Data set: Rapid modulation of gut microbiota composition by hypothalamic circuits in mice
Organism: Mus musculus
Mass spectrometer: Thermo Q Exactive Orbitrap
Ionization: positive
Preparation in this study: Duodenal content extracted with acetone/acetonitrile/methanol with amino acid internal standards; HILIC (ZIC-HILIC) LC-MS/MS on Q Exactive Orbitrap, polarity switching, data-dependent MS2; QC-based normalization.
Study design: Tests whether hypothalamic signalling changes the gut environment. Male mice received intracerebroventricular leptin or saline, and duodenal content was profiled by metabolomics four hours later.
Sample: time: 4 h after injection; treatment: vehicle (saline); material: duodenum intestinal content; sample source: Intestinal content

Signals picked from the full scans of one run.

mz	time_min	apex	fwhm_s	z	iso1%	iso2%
266.175	5.39	1.5e5	10	-	-	-
146.117	5.39	1.3e5	10	-	-	-
390.321	5.39	1.1e5	20	-	-	-
453.344	5.39	9.5e4	20	-	-	-
245.128	5.39	9.4e4	20	-	-	-
388.254	5.39	9.1e4	121	-	-	-
218.129	5.39	8.5e4	13	-	-	-
237.159	5.39	8.1e4	23	-	-	-
215.118	5.39	7.8e4	29	-	-	-
148.112	5.39	6.9e4	26	-	-	-
264.126	5.39	6.6e4	13	-	-	-
663.334	5.39	6.5e4	49	-	-	-
222.185	5.39	6.4e4	13	-	-	-
175.071	5.39	6.3e4	23	-	-	-
267.127	5.39	6.2e4	65	-	-	-
267.172	5.39	6.1e4	62	-	-	-
250.038	5.39	5.7e4	20	-	-	-
210.149	5.39	5.4e4	46	-	-	-
195.149	5.39	5.3e4	36	-	-	-
194.048	5.39	5.1e4	13	-	-	-
168.123	5.39	4.8e4	72	-	-	-
95.056	5.39	4.5e4	183	-	-	-
343.198	5.39	4.3e4	13	-	-	-
366.263	5.44	8.2e5	13	-	-	-
442.316	5.44	6.9e5	10	-	-	-
438.321	5.44	4.5e5	16	1	25	-
176.070	5.44	3.1e5	13	-	-	-
165.054	5.44	2.8e5	13	-	-	-
163.123	5.44	2.1e5	26	-	-	-
328.248	5.44	2.1e5	16	-	-	-
417.117	5.44	1.8e5	13	-	-	-
142.123	5.44	1.6e5	23	-	-	-
202.180	5.44	1.6e5	23	-	-	-
130.109	5.44	1.1e5	82	-	-	-
229.154	5.44	9.2e4	20	-	-	-
226.180	5.44	5.2e4	42	-	-	-
210.112	5.44	3.9e4	88	-	-	-
81.065	5.44	3.5e4	23	-	-	-
245.186	5.49	1.0e6	13	1	12	-
414.284	5.49	1.0e6	10	-	-	-
